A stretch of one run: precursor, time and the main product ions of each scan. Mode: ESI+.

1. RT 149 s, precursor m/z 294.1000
-----
132.097 18
133.089 11
160.078 100
161.045 82
247.165 6
248.159 12
-----

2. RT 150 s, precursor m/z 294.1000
-----
132.120 18
133.089 9
160.072 100
161.048 70
247.123 6
248.116 9
-----

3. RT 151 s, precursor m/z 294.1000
-----
132.089 17
133.108 10
160.084 100
161.074 76
247.189 6
248.163 10
-----

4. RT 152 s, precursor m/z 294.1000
-----
132.092 18
133.100 9
160.065 100
161.078 80
247.172 6
248.139 12
-----

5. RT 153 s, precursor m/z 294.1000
-----
132.069 17
133.088 6
160.055 100
161.067 54
247.128 6
248.224 8
-----

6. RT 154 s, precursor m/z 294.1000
-----
132.084 19
133.085 11
160.046 100
161.028 88
247.097 6
248.139 13
-----

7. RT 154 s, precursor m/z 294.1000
-----
132.072 17
133.072 7
160.068 100
161.044 60
247.133 7
248.136 8
-----

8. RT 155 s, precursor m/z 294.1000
-----
132.094 18
133.102 10
160.062 100
161.059 80
247.146 5
248.141 12
-----

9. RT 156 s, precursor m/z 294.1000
-----
132.111 19
133.113 9
160.122 100
161.079 75
247.155 6
248.179 12
-----

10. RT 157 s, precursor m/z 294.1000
-----
132.069 18
133.097 11
160.105 100
161.083 85
247.118 5
248.130 12
-----

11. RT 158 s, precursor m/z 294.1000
-----
132.104 17
133.119 8
160.099 100
161.102 57
247.178 8
248.152 8
-----

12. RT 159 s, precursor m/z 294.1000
-----
132.097 18
133.088 11
160.128 100
161.064 79
247.115 7
248.150 14
-----

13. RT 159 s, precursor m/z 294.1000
-----
132.091 18
133.096 10
160.098 100
161.073 80
247.166 5
248.128 12
-----

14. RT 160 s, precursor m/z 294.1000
-----
132.102 19
133.092 10
160.069 100
161.061 78
247.144 7
248.145 13
-----

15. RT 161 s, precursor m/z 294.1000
-----
132.063 19
133.086 10
160.095 100
161.036 72
247.127 6
248.117 11
-----

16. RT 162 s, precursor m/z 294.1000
-----
132.068 18
133.091 7
160.087 100
161.030 54
247.089 7
248.115 8
-----

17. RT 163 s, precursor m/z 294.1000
-----
132.079 17
133.108 5
160.086 100
161.065 39
247.121 7
248.136 6
-----

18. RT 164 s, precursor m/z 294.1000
-----
132.088 16
133.104 8
160.093 100
161.073 54
247.113 7
248.137 7
-----

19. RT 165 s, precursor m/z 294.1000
-----
132.130 18
133.112 9
160.103 100
161.085 65
247.161 5
248.169 11
-----

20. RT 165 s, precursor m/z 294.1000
-----
132.100 18
133.093 7
160.049 100
161.062 60
247.138 7
248.109 9
-----

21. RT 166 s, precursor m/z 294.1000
-----
132.098 18
133.054 9
160.067 100
161.049 71
247.109 6
248.124 11
-----

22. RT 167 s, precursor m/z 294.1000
-----
132.087 18
133.079 10
160.101 100
161.079 74
247.129 7
248.129 12
-----

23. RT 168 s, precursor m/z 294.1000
-----
132.110 18
133.095 6
160.084 100
161.078 60
247.142 7
248.176 10
-----

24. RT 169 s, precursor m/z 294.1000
-----
132.113 18
133.085 13
160.101 100
161.083 85
247.120 7
248.150 12
-----

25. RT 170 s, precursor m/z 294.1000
-----
132.109 20
133.088 10
160.102 100
161.072 84
247.138 6
248.150 12
-----

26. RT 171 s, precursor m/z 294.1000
-----
132.106 19
133.085 7
160.108 100
161.093 56
247.174 8
248.192 8
-----

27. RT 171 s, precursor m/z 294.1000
-----
132.107 19
133.103 10
160.075 100
161.070 75
247.139 7
248.141 12
-----

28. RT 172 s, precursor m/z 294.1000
-----
132.109 18
133.107 10
160.077 100
161.080 74
247.133 7
248.126 12
-----

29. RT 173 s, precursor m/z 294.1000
-----
132.139 17
133.133 8
160.097 100
161.091 54
247.186 7
248.159 6
-----

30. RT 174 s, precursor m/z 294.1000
-----
132.124 18
133.107 11
160.084 100
161.086 81
247.102 6
248.163 12
-----

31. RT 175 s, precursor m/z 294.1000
-----
132.067 19
133.095 10
160.085 100
161.034 80
247.098 7
248.124 12
-----

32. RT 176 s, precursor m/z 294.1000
-----
132.130 18
133.108 11
160.078 100
161.098 84
247.171 5
248.196 12
-----

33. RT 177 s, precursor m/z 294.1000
-----
132.102 19
133.098 12
160.102 100
161.061 77
247.092 6
248.124 11
-----

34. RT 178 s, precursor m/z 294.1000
-----
132.127 19
133.110 9
160.082 100
161.079 76
247.139 6
248.116 11
-----

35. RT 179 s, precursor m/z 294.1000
-----
132.093 18
133.077 6
160.071 100
161.042 51
247.148 8
248.111 7
-----

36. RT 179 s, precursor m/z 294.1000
-----
132.093 18
133.088 8
160.073 100
161.051 55
247.129 7
248.155 8
-----

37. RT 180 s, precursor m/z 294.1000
-----
132.147 18
133.160 11
160.132 100
161.103 81
247.172 6
248.187 11
-----

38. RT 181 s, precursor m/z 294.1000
-----
132.072 18
133.097 9
160.053 100
161.043 59
247.074 6
248.112 9
-----

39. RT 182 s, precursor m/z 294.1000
-----
132.102 17
133.061 8
160.078 100
161.060 66
247.102 6
248.128 10
-----

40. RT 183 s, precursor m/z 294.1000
-----
132.088 19
133.110 13
160.046 100
161.064 93
247.173 5
248.152 13
-----

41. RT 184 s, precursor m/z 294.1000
-----
132.087 18
133.072 7
160.083 100
161.070 54
247.138 7
248.144 8
-----

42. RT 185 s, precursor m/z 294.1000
-----
132.108 19
133.091 9
160.112 100
161.078 72
247.143 6
248.164 10
-----

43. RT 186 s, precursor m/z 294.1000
-----
132.091 18
133.076 10
160.032 100
161.046 75
247.122 6
248.129 11
-----

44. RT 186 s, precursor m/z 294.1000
-----
132.117 18
133.091 9
160.070 100
161.055 68
247.154 7
248.146 10
-----

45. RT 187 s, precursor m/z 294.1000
-----
132.108 17
133.112 8
160.111 100
161.085 57
247.148 6
248.203 9
-----

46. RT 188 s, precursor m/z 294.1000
-----
132.067 18
133.067 7
160.045 100
160.991 50
247.084 8
248.212 7
-----

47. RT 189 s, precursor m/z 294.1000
-----
132.083 19
133.069 10
160.046 100
161.034 77
247.117 6
248.098 12
-----

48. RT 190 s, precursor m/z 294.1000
-----
132.061 19
133.054 10
160.039 100
161.029 76
247.091 6
248.088 11
-----

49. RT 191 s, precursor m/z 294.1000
-----
132.119 19
133.136 7
160.133 100
161.085 58
247.179 7
248.148 10
-----

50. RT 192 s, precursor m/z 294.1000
-----
132.097 18
133.101 9
160.061 100
161.077 76
247.128 6
248.150 10
-----

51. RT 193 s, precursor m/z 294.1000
-----
132.052 19
133.069 7
160.088 100
161.033 65
247.121 7
248.100 11
-----

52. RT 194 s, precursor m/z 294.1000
-----
132.133 16
133.129 10
160.114 100
161.109 72
247.166 6
248.167 11
-----

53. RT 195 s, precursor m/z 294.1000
-----
132.093 18
133.083 7
160.066 100
161.046 59
247.129 7
248.148 8
-----

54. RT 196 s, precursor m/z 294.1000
-----
132.128 19
133.133 11
160.072 100
161.072 72
247.160 5
248.196 12
-----

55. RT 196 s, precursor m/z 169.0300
-----
123.107 2
126.072 10
141.079 100
142.047 4
151.101 6
152.056 39
-----

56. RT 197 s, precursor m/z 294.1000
-----
132.118 18
133.100 7
160.076 100
161.096 53
247.182 7
248.168 8
-----

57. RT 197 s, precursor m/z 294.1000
-----
132.086 18
133.120 10
160.080 100
161.066 75
247.161 7
248.168 11
-----

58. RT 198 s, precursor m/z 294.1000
-----
132.075 18
133.096 8
160.074 100
161.028 58
247.122 7
248.107 9
-----

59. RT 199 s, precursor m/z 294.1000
-----
132.085 19
133.073 10
160.060 100
161.062 74
247.131 7
248.129 11
-----

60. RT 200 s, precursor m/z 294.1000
-----
132.115 18
133.118 7
160.116 100
161.069 54
247.178 7
248.184 7
-----

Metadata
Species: Homo sapiens
Acquired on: LTQ Orbitrap Velos (Thermo Scientific)
Preparation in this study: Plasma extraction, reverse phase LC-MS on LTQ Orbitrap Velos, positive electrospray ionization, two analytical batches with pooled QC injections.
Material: maternal plasma
Project: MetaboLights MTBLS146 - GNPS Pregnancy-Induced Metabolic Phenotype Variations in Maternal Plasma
